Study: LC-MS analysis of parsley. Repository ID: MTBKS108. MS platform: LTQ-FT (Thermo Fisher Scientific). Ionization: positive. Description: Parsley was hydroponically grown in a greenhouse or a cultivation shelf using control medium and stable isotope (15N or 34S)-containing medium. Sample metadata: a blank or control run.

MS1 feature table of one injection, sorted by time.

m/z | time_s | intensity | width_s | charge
672.5487 | 5839 | 5.2e3 | 55 | -
908.5523 | 5839 | 4.6e3 | 30 | -
443.2405 | 5841 | 7.9e3 | 23 | -
341.2505 | 5843 | 8.4e3 | 23 | -
480.8129 | 5843 | 5.4e3 | 49 | -
431.2435 | 5843 | 4.5e3 | 144 | -
614.3463 | 5843 | 4.5e3 | 10 | -
789.8099 | 5845 | 1.5e4 | 34 | -
984.8005 | 5845 | 5.7e3 | 44 | -
674.5943 | 5845 | 5.0e3 | 23 | -
220.2464 | 5845 | 4.5e3 | 42 | -
921.4386 | 5847 | 1.1e4 | 38 | -
368.5859 | 5847 | 1.0e4 | 27 | -
460.7301 | 5847 | 9.9e3 | 34 | -
345.2819 | 5847 | 7.9e3 | 38 | -
562.4007 | 5847 | 7.4e3 | 46 | -
198.1852 | 5847 | 6.1e3 | 51 | -
327.6320 | 5847 | 5.4e3 | 30 | -
736.5425 | 5847 | 5.1e3 | 61 | -
394.9202 | 5851 | 1.1e4 | 17 | -
556.4421 | 5851 | 9.0e3 | 36 | -
368.5914 | 5851 | 7.3e3 | 46 | -
621.3973 | 5851 | 4.9e3 | 59 | -
422.7964 | 5851 | 4.5e3 | 21 | -
401.2900 | 5851 | 4.4e3 | 19 | -
502.6291 | 5853 | 1.5e4 | 13 | -
460.7433 | 5853 | 8.5e3 | 23 | -
359.2612 | 5853 | 7.0e3 | 19 | -
565.3712 | 5853 | 6.4e3 | 34 | -
706.4532 | 5853 | 4.9e3 | 15 | -
521.0932 | 5853 | 4.5e3 | 15 | -
394.9270 | 5856 | 1.3e4 | 27 | -
654.5391 | 5856 | 1.2e4 | 108 | -
425.3040 | 5856 | 9.5e3 | 34 | -
776.5732 | 5856 | 8.5e3 | 21 | 1
552.9114 | 5856 | 6.7e3 | 11 | -
515.8629 | 5856 | 6.6e3 | 204 | -
271.1876 | 5856 | 4.1e3 | 19 | -
502.6356 | 5858 | 1.5e4 | 23 | -
1382.1629 | 5858 | 1.4e4 | 19 | -
601.4717 | 5858 | 7.3e3 | 23 | -
1120.6814 | 5858 | 6.2e3 | 44 | -
670.7127 | 5858 | 5.6e3 | 157 | -
562.3648 | 5858 | 5.3e3 | 42 | -
482.2093 | 5858 | 5.3e3 | 17 | -
521.2184 | 5858 | 5.1e3 | 21 | -
327.2013 | 5858 | 4.3e3 | 34 | -
605.4239 | 5860 | 1.3e4 | 74 | 1
563.5398 | 5860 | 6.5e3 | 157 | -
371.1011 | 5860 | 6.3e3 | 34 | -
790.5889 | 5860 | 5.9e3 | 61 | -
844.0864 | 5860 | 5.0e3 | 11 | -
449.3799 | 5860 | 4.9e3 | 53 | -
611.9519 | 5860 | 4.7e3 | 34 | -
564.7199 | 5860 | 4.6e3 | 53 | -
781.5292 | 5860 | 4.4e3 | 19 | -
253.0860 | 5862 | 1.5e4 | 38 | -
502.6259 | 5862 | 1.5e4 | 27 | -
789.8315 | 5862 | 1.4e4 | 21 | -
425.2146 | 5862 | 1.0e4 | 17 | -
282.2791 | 5862 | 7.2e3 | 40 | -
864.5261 | 5862 | 4.3e3 | 32 | -
403.2327 | 5864 | 1.6e4 | 21 | -
1105.7522 | 5864 | 1.1e4 | 30 | -
520.4635 | 5864 | 1.0e4 | 639 | 2
614.4838 | 5864 | 1.0e4 | 34 | -
495.2929 | 5864 | 5.4e3 | 19 | -
869.4816 | 5864 | 5.1e3 | 17 | -
516.4784 | 5864 | 4.7e3 | 15 | -
682.4856 | 5864 | 4.6e3 | 19 | -
696.5035 | 5864 | 4.1e3 | 27 | -
526.4315 | 5866 | 8.2e3 | 32 | -
668.6099 | 5866 | 6.6e3 | 23 | -
198.1852 | 5868 | 5.0e3 | 85 | -
253.0858 | 5870 | 1.2e4 | 10 | -
789.8364 | 5870 | 8.8e3 | 6 | -
837.2137 | 5870 | 6.4e3 | 448 | -
657.5663 | 5870 | 6.3e3 | 17 | -
674.5931 | 5870 | 5.6e3 | 40 | -
641.5544 | 5870 | 5.4e3 | 67 | -
309.2604 | 5870 | 4.5e3 | 15 | -
371.1011 | 5872 | 4.9e3 | 19 | -
747.8654 | 5872 | 4.8e3 | 17 | -
369.1249 | 5872 | 4.1e3 | 23 | -
512.2731 | 5872 | 4.0e3 | 32 | -
430.3165 | 5874 | 6.4e3 | 31 | -
324.2068 | 5874 | 4.3e3 | 32 | -
552.9041 | 5874 | 4.0e3 | 19 | -
921.4575 | 5877 | 1.1e4 | 34 | -
450.2233 | 5877 | 6.5e3 | 171 | -
450.7879 | 5877 | 5.9e3 | 36 | -
282.2791 | 5877 | 5.5e3 | 23 | -
519.3370 | 5877 | 4.5e3 | 11 | -
1382.1384 | 5879 | 1.3e4 | 10 | -
479.8515 | 5879 | 1.1e4 | 280 | -
746.5620 | 5879 | 7.3e3 | 56 | -
1264.1278 | 5879 | 6.3e3 | 44 | 1
611.6051 | 5879 | 5.8e3 | 76 | -
804.6024 | 5879 | 5.0e3 | 59 | -
820.5982 | 5879 | 4.7e3 | 13 | -
127.3361 | 5879 | 4.5e3 | 25 | -
570.4580 | 5881 | 1.1e4 | 46 | -
953.8411 | 5881 | 7.5e3 | 71 | -
584.4730 | 5881 | 5.2e3 | 29 | -
425.2898 | 5883 | 9.3e3 | 27 | -
341.2506 | 5883 | 8.2e3 | 38 | -
371.2272 | 5883 | 7.4e3 | 15 | -
685.4365 | 5883 | 6.7e3 | 27 | -
502.6062 | 5885 | 1.7e4 | 19 | -
561.3975 | 5885 | 1.7e4 | 31 | -
556.4420 | 5885 | 1.6e4 | 25 | 1
425.2890 | 5885 | 8.3e3 | 76 | -
345.2819 | 5885 | 7.3e3 | 35 | -
721.5076 | 5885 | 4.3e3 | 41 | -
789.7777 | 5887 | 1.2e4 | 6 | -
460.7146 | 5887 | 8.3e3 | 19 | -
665.4605 | 5887 | 7.7e3 | 23 | -
732.5470 | 5887 | 7.6e3 | 25 | -
736.5444 | 5887 | 4.6e3 | 13 | -
656.5539 | 5887 | 4.0e3 | 15 | -
460.7228 | 5889 | 1.1e4 | 19 | -
789.7965 | 5891 | 1.4e4 | 15 | -
953.8603 | 5891 | 6.7e3 | 48 | -
804.6036 | 5891 | 5.9e3 | 66 | -
531.3869 | 5891 | 5.7e3 | 45 | -
706.5840 | 5891 | 4.8e3 | 25 | -
473.3448 | 5891 | 4.4e3 | 33 | -
614.3395 | 5891 | 4.2e3 | 25 | -
401.2903 | 5891 | 4.1e3 | 29 | -
654.5393 | 5893 | 8.5e3 | 91 | -
564.2762 | 5893 | 5.2e3 | 54 | -
480.9199 | 5893 | 4.9e3 | 29 | -
789.7762 | 5896 | 1.5e4 | 12 | -
460.7094 | 5896 | 1.0e4 | 16 | -
921.4014 | 5896 | 9.5e3 | 15 | -
752.5577 | 5896 | 4.6e3 | 18 | -
789.8156 | 5898 | 1.6e4 | 37 | -
394.9126 | 5898 | 1.2e4 | 76 | -
921.4419 | 5898 | 1.1e4 | 29 | -
460.7301 | 5898 | 1.0e4 | 54 | -
491.2326 | 5900 | 9.5e3 | 12 | -
368.5880 | 5900 | 9.4e3 | 41 | -
425.2910 | 5900 | 8.2e3 | 24 | -
702.5355 | 5900 | 7.3e3 | 27 | -
609.5334 | 5900 | 4.4e3 | 25 | -
1105.7172 | 5902 | 1.3e4 | 25 | -
688.5207 | 5902 | 1.1e4 | 20 | -
448.5401 | 5902 | 5.5e3 | 460 | -
448.2602 | 5902 | 4.9e3 | 37 | -
368.5792 | 5904 | 1.1e4 | 35 | -
574.2993 | 5904 | 9.9e3 | 12 | -
425.2820 | 5904 | 8.8e3 | 12 | -
341.2504 | 5904 | 6.1e3 | 16 | -
1120.6956 | 5904 | 5.9e3 | 27 | -
750.9875 | 5904 | 5.3e3 | 39 | -
607.3903 | 5904 | 5.1e3 | 18 | -
517.3711 | 5906 | 1.4e4 | 28 | 1
547.2807 | 5906 | 1.3e4 | 22 | 1
589.2909 | 5906 | 1.1e4 | 20 | 1
526.4314 | 5906 | 9.7e3 | 35 | -
1168.7007 | 5906 | 6.7e3 | 16 | -
614.2602 | 5906 | 5.0e3 | 21 | -
540.4475 | 5906 | 5.0e3 | 35 | -
324.2068 | 5906 | 4.5e3 | 43 | -
789.7924 | 5908 | 1.7e4 | 27 | -
512.4160 | 5908 | 1.0e4 | 24 | -
327.2013 | 5908 | 6.6e3 | 16 | -
383.1489 | 5908 | 5.9e3 | 18 | -
283.2823 | 5908 | 5.4e3 | 8 | -
450.7869 | 5908 | 5.3e3 | 16 | -
747.5235 | 5908 | 5.1e3 | 47 | -
611.6055 | 5908 | 4.9e3 | 33 | -
994.4241 | 5908 | 4.3e3 | 16 | -
502.5871 | 5910 | 7.0e3 | 16 | -
653.5714 | 5910 | 6.8e3 | 35 | -
552.8392 | 5910 | 6.7e3 | 14 | -
702.5372 | 5910 | 6.2e3 | 49 | -
359.2607 | 5910 | 4.6e3 | 20 | -
449.3802 | 5910 | 4.4e3 | 26 | -
394.8992 | 5912 | 8.8e3 | 25 | -
425.2857 | 5912 | 8.1e3 | 12 | -
368.5836 | 5912 | 7.0e3 | 39 | -
576.2947 | 5912 | 4.7e3 | 18 | -
628.1945 | 5912 | 4.6e3 | 26 | -
1353.9960 | 5914 | 1.1e4 | 41 | -
691.1302 | 5914 | 1.0e4 | 14 | -
394.9240 | 5914 | 7.9e3 | 18 | -
426.2879 | 5914 | 4.8e3 | 26 | -
502.6205 | 5916 | 1.4e4 | 14 | -
341.2504 | 5916 | 5.6e3 | 8 | -
1348.9184 | 5920 | 1.0e4 | 37 | -
368.5721 | 5920 | 7.8e3 | 35 | -
649.4499 | 5920 | 7.6e3 | 16 | -
425.2745 | 5920 | 7.0e3 | 28 | -
1120.6928 | 5920 | 5.1e3 | 17 | -
502.5808 | 5920 | 4.6e3 | 16 | -
253.0859 | 5922 | 1.3e4 | 21 | -
394.9048 | 5922 | 1.2e4 | 56 | -
368.5755 | 5922 | 1.0e4 | 18 | -
425.2785 | 5922 | 9.1e3 | 20 | -
